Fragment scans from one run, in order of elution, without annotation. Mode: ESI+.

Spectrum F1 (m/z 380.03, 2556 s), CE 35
311.92 999

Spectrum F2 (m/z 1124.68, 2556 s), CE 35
994.65 44
995.63 68
1038.68 39
1065.61 484
1066.63 999
1096.66 40
1105.82 120
1106.69 251

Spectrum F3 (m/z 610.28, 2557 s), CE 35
195.18 136
236.19 94
365.27 97
368.14 114
397.24 996
398.24 274
436.24 135
448.20 999
449.22 248
577.29 234

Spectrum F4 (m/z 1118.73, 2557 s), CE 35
524.36 388
610.15 598
727.24 492
906.76 708
930.72 758
960.67 495
988.69 667
1005.72 999
1008.79 742
1013.73 414

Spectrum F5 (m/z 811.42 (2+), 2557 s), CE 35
666.11 140
680.06 467
681.00 83
722.70 117
736.60 999
737.51 122
788.10 180
1065.52 86
1164.55 145
1165.61 111

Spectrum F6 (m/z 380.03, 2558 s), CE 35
311.95 999

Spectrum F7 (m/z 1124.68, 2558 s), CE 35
994.60 72
995.60 66
1037.64 24
1038.68 45
1065.63 839
1066.65 999
1095.63 26
1096.70 32
1105.68 184
1106.64 249

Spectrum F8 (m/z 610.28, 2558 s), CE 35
195.17 141
365.21 112
368.17 100
397.19 949
398.30 254
436.18 161
448.24 999
449.24 268
577.28 213
578.34 83

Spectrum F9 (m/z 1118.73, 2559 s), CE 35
610.60 880
665.48 656
785.75 956
801.34 438
804.83 263
880.42 460
910.63 999
970.73 629
1091.38 806

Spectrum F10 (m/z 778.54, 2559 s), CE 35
500.40 961
518.35 798
521.22 230
564.83 294
595.60 193
680.55 352
700.58 226
729.16 295
742.42 255
760.57 999

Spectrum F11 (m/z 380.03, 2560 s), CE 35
311.93 999

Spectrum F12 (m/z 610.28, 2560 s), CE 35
195.09 125
365.24 105
368.17 120
397.27 999
398.27 287
436.09 158
448.21 983
449.18 253
577.29 191
578.36 106

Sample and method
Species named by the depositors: Brassica oleracea var. capitata
Instrument: LTQ-FT (Thermo Fisher Scientific)
Sample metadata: organism: Brassica oleracea var. capitata; tissue: leaf; cultivar: YR Seisyun
Data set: Effect of compost for cabbage metabolites
Accession: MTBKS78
